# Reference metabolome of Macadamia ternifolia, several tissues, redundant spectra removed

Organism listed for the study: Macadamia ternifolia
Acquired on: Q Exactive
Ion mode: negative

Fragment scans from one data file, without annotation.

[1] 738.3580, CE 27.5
{"mz": [61.987], "rel": [100.0]}

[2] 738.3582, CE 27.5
{"mz": [61.987], "rel": [100.0]}

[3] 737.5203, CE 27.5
{"mz": [677.498, 678.502, 59.013, 83.049, 225.161, 451.330, 81.033, 224.177], "rel": [100.0, 24.5, 14.5, 12.5, 12.2, 7.9, 4.4, 2.2]}

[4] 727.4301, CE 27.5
{"mz": [277.218, 171.102, 59.013, 278.221, 253.093, 281.249, 172.106, 235.083, 209.118, 71.013, 101.023], "rel": [100.0, 84.4, 19.0, 9.4, 6.8, 4.0, 3.9, 3.9, 2.9, 2.1, 2.1]}

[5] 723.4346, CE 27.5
{"mz": [209.118, 277.218, 227.129, 253.093, 278.221, 210.122, 83.049, 235.083, 163.112, 59.013, 71.013, 101.023, 165.128], "rel": [100.0, 78.4, 10.8, 9.3, 7.5, 6.7, 4.3, 3.7, 3.4, 3.2, 3.2, 2.4, 2.0]}

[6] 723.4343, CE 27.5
{"mz": [209.118, 277.218, 227.129, 253.093, 210.122, 278.221, 83.049, 59.013, 163.112, 71.013, 101.024, 165.128], "rel": [100.0, 50.2, 11.1, 7.0, 6.2, 4.9, 4.2, 2.7, 2.7, 2.5, 2.0, 2.0]}

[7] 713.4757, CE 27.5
{"mz": [713.475, 677.501], "rel": [100.0, 2.2]}

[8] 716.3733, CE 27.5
{"mz": [61.987], "rel": [100.0]}

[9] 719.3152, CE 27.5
{"mz": [111.008, 173.009, 61.987, 87.008, 719.316, 112.011, 67.018], "rel": [100.0, 12.5, 7.2, 6.8, 3.6, 2.5, 2.0]}

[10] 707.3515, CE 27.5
{"mz": [309.208, 291.197, 59.013, 397.136, 707.352, 415.147, 71.013, 89.023, 101.024, 310.212, 113.024, 197.118, 125.024, 119.034, 87.008, 209.118, 292.201, 179.056, 247.207, 61.987, 85.029, 181.123, 73.028, 165.128, 235.082, 97.028, 161.045, 211.134], "rel": [100.0, 34.2, 22.0, 20.2, 19.8, 19.1, 17.3, 15.1, 12.3, 11.3, 6.6, 4.8, 4.3, 4.0, 3.8, 3.6, 3.6, 3.5, 3.5, 3.4, 3.4, 3.4, 2.8, 2.8, 2.7, 2.6, 2.6, 2.6]}

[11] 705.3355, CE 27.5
{"mz": [307.192, 289.182, 397.136, 71.013, 59.013, 415.147, 89.023, 209.118, 101.023, 61.987, 245.191, 705.336, 207.103, 113.024, 125.024, 225.114, 235.082, 119.034, 607.263, 191.145, 85.029, 87.008, 163.112, 308.196, 97.065, 227.128, 290.185, 125.096], "rel": [100.0, 71.6, 53.0, 48.4, 42.0, 41.6, 38.9, 36.9, 26.0, 18.3, 17.7, 15.0, 14.8, 14.2, 14.0, 12.4, 11.9, 11.3, 10.5, 10.1, 9.8, 9.6, 9.2, 9.0, 8.9, 8.8, 8.4, 8.3]}

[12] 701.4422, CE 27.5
{"mz": [78.958, 152.995, 255.234, 701.442, 465.227, 391.227, 409.238, 96.969, 445.199, 352.915, 197.117, 447.217, 309.208, 59.013, 217.003, 256.237, 61.987, 194.928, 152.916, 291.198], "rel": [100.0, 64.1, 45.7, 26.2, 17.8, 15.0, 8.5, 7.8, 7.5, 4.6, 4.5, 4.2, 3.7, 3.6, 3.5, 3.4, 3.0, 2.3, 2.0, 2.0]}

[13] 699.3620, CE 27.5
{"mz": [639.340, 171.102, 621.329, 59.013, 329.174, 403.250, 61.987, 71.013, 249.151, 640.348, 385.240, 233.155, 101.023, 89.023, 622.330, 96.959, 209.118, 78.958, 211.134, 421.258, 113.023, 121.028, 125.097, 146.024, 161.045, 207.100, 235.082, 87.008], "rel": [100.0, 78.9, 63.5, 39.9, 36.7, 32.8, 30.4, 24.5, 23.8, 19.9, 16.6, 15.3, 14.7, 13.1, 12.6, 10.4, 10.0, 9.9, 9.8, 9.6, 9.3, 8.2, 8.2, 7.7, 7.1, 6.9, 6.8, 6.7]}

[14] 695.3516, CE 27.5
{"mz": [307.141, 145.086, 59.013, 71.013, 89.023, 99.081, 308.144, 101.023, 119.034, 113.024, 127.076], "rel": [100.0, 35.0, 11.1, 7.9, 7.9, 7.9, 7.8, 6.3, 3.8, 3.5, 3.3]}

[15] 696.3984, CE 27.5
{"mz": [61.987, 307.192, 325.203], "rel": [100.0, 4.7, 4.5]}

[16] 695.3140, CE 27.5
{"mz": [59.013, 695.313, 78.958], "rel": [100.0, 37.7, 9.1]}

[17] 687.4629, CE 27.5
{"mz": [78.958, 255.233, 152.995, 687.461, 391.226, 295.228, 59.013, 217.003, 431.224, 462.893, 256.237, 96.969, 604.910, 409.237, 195.139, 448.954, 174.992, 277.217, 605.911, 392.230, 359.015, 304.907, 322.916, 480.908, 296.231, 449.231, 260.915, 216.925], "rel": [100.0, 92.5, 74.1, 43.9, 29.0, 28.3, 24.5, 21.9, 15.9, 12.1, 11.9, 10.5, 10.1, 9.6, 7.6, 7.4, 7.1, 6.1, 6.0, 5.7, 5.6, 5.5, 5.2, 5.0, 4.9, 4.4, 3.9, 3.3]}

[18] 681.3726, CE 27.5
{"mz": [357.266, 681.372, 71.013, 101.024, 59.013, 358.269, 327.254, 73.028, 89.023, 113.024, 85.028, 61.987, 161.045, 96.959, 339.255, 519.322, 179.056, 125.024, 311.261, 83.013, 111.008, 185.118, 297.244], "rel": [100.0, 47.2, 16.9, 11.9, 11.3, 9.7, 9.1, 7.3, 6.2, 5.8, 5.0, 4.7, 4.0, 3.1, 3.0, 2.9, 2.7, 2.5, 2.3, 2.2, 2.2, 2.1, 2.0]}

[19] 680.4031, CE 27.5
{"mz": [61.987, 309.208], "rel": [100.0, 2.1]}

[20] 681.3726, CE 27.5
{"mz": [357.266, 681.372, 71.013, 101.024, 59.013, 358.269, 327.254, 73.028, 89.023, 113.024, 85.028, 61.987, 161.045, 96.959, 339.255, 519.322, 179.056, 125.024, 311.261, 83.013, 111.008, 185.118, 297.244], "rel": [100.0, 47.2, 16.9, 11.9, 11.3, 9.7, 9.1, 7.3, 6.2, 5.8, 5.0, 4.7, 4.0, 3.1, 3.0, 2.9, 2.7, 2.5, 2.3, 2.2, 2.2, 2.1, 2.0]}

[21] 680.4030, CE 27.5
{"mz": [61.987], "rel": [100.0]}

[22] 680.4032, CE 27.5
{"mz": [61.987, 78.958], "rel": [100.0, 2.1]}

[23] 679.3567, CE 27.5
{"mz": [355.250, 311.260, 679.358, 293.249, 356.254, 59.013, 71.013, 312.264, 337.240, 101.023, 89.023, 179.056, 113.024, 185.118, 309.246, 61.987, 397.260, 119.034], "rel": [100.0, 76.3, 14.4, 11.5, 9.4, 7.2, 7.1, 7.0, 6.0, 5.8, 5.7, 5.1, 3.1, 3.1, 3.1, 2.8, 2.8, 2.1]}

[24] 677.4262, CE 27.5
{"mz": [331.190, 327.218, 207.100, 349.199, 219.100, 197.118, 309.208, 185.118, 129.091, 155.107, 171.102, 332.194, 291.197, 141.092, 328.223, 260.103, 677.425, 127.076, 221.116, 209.119, 193.084, 61.987, 73.028, 139.112, 303.195, 231.101, 57.033, 179.105], "rel": [100.0, 62.9, 41.8, 25.5, 21.0, 20.5, 19.1, 19.0, 16.4, 11.0, 9.6, 9.3, 8.6, 7.5, 6.8, 5.8, 5.8, 3.4, 3.3, 3.1, 3.0, 2.9, 2.7, 2.7, 2.5, 2.3, 2.2, 2.2]}

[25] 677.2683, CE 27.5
{"mz": [221.082, 71.013, 543.174, 395.157, 59.013, 134.037, 101.024, 71.049, 121.029, 113.024, 251.114, 85.028, 161.045, 89.023, 544.175, 73.028, 291.089, 222.085, 177.092, 125.024, 381.120, 119.035, 396.159, 87.008, 96.959, 83.013, 97.029, 143.035], "rel": [100.0, 56.6, 55.5, 42.1, 22.9, 22.4, 19.4, 17.2, 16.4, 13.6, 12.6, 11.3, 10.7, 9.7, 9.2, 9.1, 7.1, 6.7, 5.9, 5.7, 5.2, 4.3, 4.3, 3.8, 3.7, 3.6, 3.4, 3.4]}

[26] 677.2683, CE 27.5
{"mz": [221.082, 71.049, 543.173, 121.029, 395.157, 69.033, 71.013, 59.013, 177.091, 222.086, 134.037, 61.987, 251.113, 113.024, 101.024, 544.175, 89.023, 149.096, 161.046, 85.028, 291.088, 125.023, 96.959, 115.076, 147.008], "rel": [100.0, 28.1, 27.6, 16.3, 14.1, 13.6, 13.1, 8.0, 7.8, 6.9, 6.5, 5.4, 5.3, 4.7, 4.5, 4.3, 4.0, 4.0, 3.2, 3.0, 3.0, 2.9, 2.7, 2.6, 2.0]}

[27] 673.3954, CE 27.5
{"mz": [278.114, 329.174, 347.185, 325.203, 307.193, 260.104, 209.118, 71.013, 207.100, 123.045, 127.076, 197.118, 221.080, 171.102, 330.179, 185.118, 153.092, 279.118, 95.049, 219.101, 277.107, 348.188, 326.207, 289.182, 139.076, 227.129, 308.194, 231.100], "rel": [100.0, 91.0, 57.3, 56.0, 46.2, 39.7, 39.6, 26.7, 19.8, 11.8, 11.0, 9.7, 9.2, 8.9, 7.6, 7.1, 6.9, 6.8, 6.5, 6.5, 6.5, 5.5, 5.4, 4.6, 4.0, 4.0, 3.9, 3.2]}

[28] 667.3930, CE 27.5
{"mz": [667.393, 71.013, 59.013, 101.023, 329.067, 89.023, 314.044, 299.021, 85.028, 113.024, 505.340, 119.034, 73.028, 343.283, 271.025, 83.013, 342.273, 61.987, 72.992, 95.013, 161.045, 341.270, 491.120, 87.008, 99.008, 134.036, 506.342, 330.070], "rel": [100.0, 30.1, 29.0, 20.2, 17.2, 16.5, 15.7, 12.2, 10.2, 10.2, 10.2, 7.3, 6.0, 5.2, 4.5, 3.4, 3.3, 3.1, 2.9, 2.8, 2.5, 2.4, 2.4, 2.3, 2.1, 2.1, 2.1, 2.0]}

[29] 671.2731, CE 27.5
{"mz": [521.219, 522.223, 165.055, 491.172, 506.195, 282.090, 314.080, 59.013, 89.023, 147.045, 267.067, 266.059, 71.013, 475.179, 309.113, 339.124, 295.099, 179.071, 121.029, 268.074, 125.024, 239.071, 325.109, 109.029, 238.064, 281.083], "rel": [100.0, 17.9, 10.5, 8.1, 7.8, 7.3, 6.9, 6.3, 5.2, 4.8, 4.8, 4.5, 4.1, 3.8, 3.7, 3.5, 3.3, 3.0, 2.9, 2.7, 2.4, 2.4, 2.4, 2.3, 2.3, 2.1]}

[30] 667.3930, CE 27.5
{"mz": [667.393, 71.013, 59.013, 101.024, 505.340, 85.028, 89.023, 113.024, 73.028, 343.286, 83.013, 119.034, 161.045, 95.013, 99.008, 55.018, 506.341, 72.992, 87.008, 57.033, 58.005, 179.056, 159.029, 487.329, 325.276, 61.987, 161.024, 344.289], "rel": [100.0, 31.6, 23.1, 20.7, 16.6, 13.4, 11.5, 10.6, 9.1, 6.1, 4.6, 4.1, 3.7, 3.0, 2.7, 2.4, 2.1, 2.0, 2.0, 1.9, 1.7, 1.4, 1.2, 1.1, 1.0, 0.9, 0.9, 0.9]}
